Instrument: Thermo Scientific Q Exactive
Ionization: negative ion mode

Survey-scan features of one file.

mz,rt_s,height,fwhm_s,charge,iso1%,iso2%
204.043,155,1.1e5,7,-,-,-
169.070,155,6.7e4,9,-,-,-
186.925,155,6.4e4,3,-,-,-
165.981,155,6.1e4,5,-,-,-
132.954,155,5.2e4,36,-,-,-
176.997,155,4.5e4,3,-,-,-
230.997,155,4.1e4,4,-,-,-
250.048,155,4.1e4,5,-,-,-
317.059,155,3.9e4,4,-,-,-
206.040,155,3.7e4,5,-,-,-
159.030,155,3.5e4,8,-,-,-
132.900,156,3.1e5,4,-,-,-
99.009,156,3.0e5,11,-,-,-
146.082,156,2.8e5,5,-,-,-
124.988,156,2.6e5,7,-,-,-
112.988,156,2.1e5,8,-,-,-
137.892,156,2.0e5,5,-,-,-
166.051,156,1.9e5,16,-,-,-
243.103,156,1.7e5,4,-,-,-
111.009,156,1.5e5,8,-,-,-
280.076,156,1.5e5,4,-,-,-
213.052,156,1.4e5,12,-,-,-
145.014,156,1.0e5,8,-,-,-
173.829,156,8.7e4,6,-,-,-
261.055,156,8.7e4,5,-,-,-
97.965,156,7.0e4,5,-,-,-
201.088,156,6.7e4,5,-,-,-
215.104,156,6.3e4,4,-,-,-
189.861,156,6.0e4,6,-,-,-
211.036,156,5.4e4,13,-,-,-
130.992,156,4.8e4,5,-,-,-
252.045,156,4.0e4,2,-,-,-
139.015,156,3.7e4,33,-,-,-
170.082,156,3.7e4,16,-,-,-
248.973,156,3.4e4,22,-,-,-
233.060,156,3.2e4,3,-,-,-
140.035,156,3.2e4,8,-,-,-
307.140,156,3.0e4,5,-,-,-
98.967,157,3.3e5,10,-,-,-
158.847,157,1.4e5,9,-,-,-
171.831,157,8.5e4,6,-,-,-
242.042,157,5.0e4,18,-,-,-
228.026,157,4.6e4,18,-,-,-
117.976,157,3.8e4,15,-,-,-
176.836,157,3.7e4,4,-,-,-
191.859,157,3.5e4,6,-,-,-
186.077,157,3.1e4,8,-,-,-
126.905,157,3.2e5,5,-,-,-
140.963,157,2.5e5,6,-,-,-
171.832,157,1.8e5,7,-,-,-
121.944,157,1.4e5,14,-,-,-
174.839,157,1.2e5,5,-,-,-
156.866,157,6.3e4,7,-,-,-
203.799,157,5.6e4,7,-,-,-
86.025,157,5.0e4,30,-,-,-
128.045,157,4.1e4,30,-,-,-
195.087,157,3.4e4,12,-,-,-
193.815,158,2.7e5,8,-,-,-
154.869,158,8.8e4,8,-,-,-
157.863,158,8.1e4,8,-,-,-
110.025,158,6.3e4,60,-,-,-
151.874,158,4.2e4,8,-,-,-
210.842,158,3.7e4,10,-,-,-
312.908,158,3.2e4,5,-,-,-
172.842,158,1.2e5,5,-,-,-
112.015,158,3.8e4,37,-,-,-
268.801,159,7.9e4,9,-,-,-
136.040,159,7.4e4,86,-,-,-
84.028,160,1.9e5,102,-,-,-
142.991,160,6.0e4,17,-,-,-
270.798,160,5.2e4,11,-,-,-
197.720,160,3.7e4,5,-,-,-
234.976,160,7.3e4,29,-,-,-
139.998,160,7.2e4,15,-,-,-
390.294,160,6.4e4,63,-,-,-
177.845,160,4.7e4,9,-,-,-
159.103,160,4.7e4,66,-,-,-
179.842,160,4.6e4,9,-,-,-
208.845,160,3.8e4,8,-,-,-
141.994,160,3.3e4,7,-,-,-
153.871,160,3.2e4,5,-,-,-
140.994,161,1.5e5,15,-,-,-
88.997,161,6.4e4,7,-,-,-
164.004,161,5.6e4,7,-,-,-
266.804,161,5.1e4,9,-,-,-
193.013,161,4.9e4,12,-,-,-
186.103,161,2.3e5,180,-,-,-
158.989,161,4.8e4,27,-,-,-
144.992,161,4.4e4,43,-,-,-
189.858,161,3.9e4,18,-,-,-
76.012,161,3.9e4,43,-,-,-
139.020,161,3.3e4,19,-,-,-
141.070,162,2.6e5,7,-,-,-
583.203,162,1.8e5,14,-,-,-
89.051,162,8.2e4,4,-,-,-
121.072,162,4.3e4,14,-,-,-
84.022,162,3.9e4,73,-,-,-
118.030,162,3.3e4,27,-,-,-
118.005,162,3.0e4,21,-,-,-
91.031,163,1.5e5,4,-,-,-
417.322,163,7.2e4,66,-,-,-
187.861,163,5.8e4,17,-,-,-
100.004,163,5.8e4,49,-,-,-
220.032,163,4.4e4,10,-,-,-
97.004,163,3.1e4,9,-,-,-
126.905,163,3.4e5,7,-,-,-
80.965,163,5.3e4,8,-,-,-
144.075,163,3.1e4,12,-,-,-
114.031,164,7.5e4,11,-,-,-
111.020,164,3.5e5,21,-,-,-
389.291,164,2.6e5,86,-,-,-
314.946,164,4.3e4,25,-,-,-
179.038,165,1.1e5,14,-,-,-
171.027,165,4.1e4,13,-,-,-
155.010,165,3.2e5,8,-,-,-
162.042,165,7.5e4,8,-,-,-
176.002,165,3.7e4,8,-,-,-
222.937,165,3.2e4,12,-,-,-
127.001,166,2.0e5,24,-,-,-
115.021,166,7.6e4,10,-,-,-
218.006,166,7.1e4,25,-,-,-
164.042,166,5.5e4,19,-,-,-
140.963,167,2.8e5,8,-,-,-
120.035,167,4.3e4,29,-,-,-
143.021,167,2.1e5,26,-,-,-
133.031,167,8.5e4,11,-,-,-
187.042,167,7.4e4,7,-,-,-
305.023,167,5.1e4,12,-,-,-
584.206,167,3.7e4,12,-,-,-
203.023,168,6.3e4,26,-,-,-
190.052,168,5.6e4,7,-,-,-
136.042,168,3.8e4,6,-,-,-
153.031,168,3.4e4,28,-,-,-
91.031,169,2.4e5,5,-,-,-
89.051,169,1.2e5,11,-,-,-
219.077,169,1.1e5,15,-,-,-
253.031,169,8.1e4,23,-,-,-
92.063,169,5.2e4,6,-,-,-
165.068,169,4.1e4,19,-,-,-
159.869,169,3.8e4,15,-,-,-
172.106,169,3.4e4,16,-,-,-
104.021,170,3.0e5,18,-,-,-
243.010,170,6.8e4,179,-,-,-
157.077,170,5.3e4,20,-,-,-
92.006,170,4.4e4,5,-,-,-
157.994,170,3.0e4,15,-,-,-
127.997,171,4.7e4,27,-,-,-
98.949,171,3.7e4,20,-,-,-
155.874,171,2.6e5,21,-,-,-
83.050,171,5.6e4,14,-,-,-
141.071,172,2.9e5,16,-,-,-
165.038,172,1.1e5,17,-,-,-
138.860,172,1.1e5,27,-,-,-
183.102,172,9.4e4,182,-,-,-
143.991,172,8.8e4,12,-,-,-
159.939,172,3.8e4,16,-,-,-
202.029,172,3.3e4,18,-,-,-
223.020,173,3.0e5,21,-,-,-
140.963,173,2.8e5,6,-,-,-
218.206,173,1.3e5,11,-,-,-
160.935,173,1.0e5,16,-,-,-
300.106,173,8.3e4,10,-,-,-
437.214,173,5.8e4,8,-,-,-
157.871,173,5.7e4,19,-,-,-
299.006,173,4.3e4,18,-,-,-
164.984,173,3.9e4,17,-,-,-
328.078,173,3.3e4,8,-,-,-
307.095,173,3.3e4,11,-,-,-
136.862,173,1.8e5,29,-,-,-
180.923,173,1.6e5,16,-,-,-
157.872,173,9.0e4,19,-,-,-
154.947,173,4.4e4,16,-,-,-
138.988,174,1.6e5,19,-,-,-
246.981,174,6.0e4,13,-,-,-
222.030,174,5.7e4,14,-,-,-
204.970,174,4.6e4,10,-,-,-
137.991,174,4.4e4,18,-,-,-
151.026,174,3.3e5,6,-,-,-
246.075,174,2.4e5,13,1,14,-
181.009,174,5.6e4,14,-,-,-
263.012,174,3.5e4,8,-,-,-
130.040,175,1.4e5,7,-,-,-
218.001,175,1.3e5,8,-,-,-
164.005,175,1.1e5,6,-,-,-
218.208,175,1.1e5,9,-,-,-
164.140,175,9.7e4,14,-,-,-
182.921,175,3.2e4,12,-,-,-
105.046,175,3.1e4,18,-,-,-
175.025,175,2.9e5,12,-,-,-
254.015,175,2.5e5,22,-,-,-
88.040,175,2.2e5,16,-,-,-
269.212,175,7.5e4,114,-,-,-
220.110,175,6.9e4,6,-,-,-
182.922,175,6.2e4,15,-,-,-
285.085,175,5.7e4,13,-,-,-
295.050,175,5.5e4,6,-,-,-
131.084,175,5.4e4,9,-,-,-
275.150,175,3.7e4,24,-,-,-
255.981,175,3.7e4,4,-,-,-
118.066,175,3.6e4,16,-,-,-
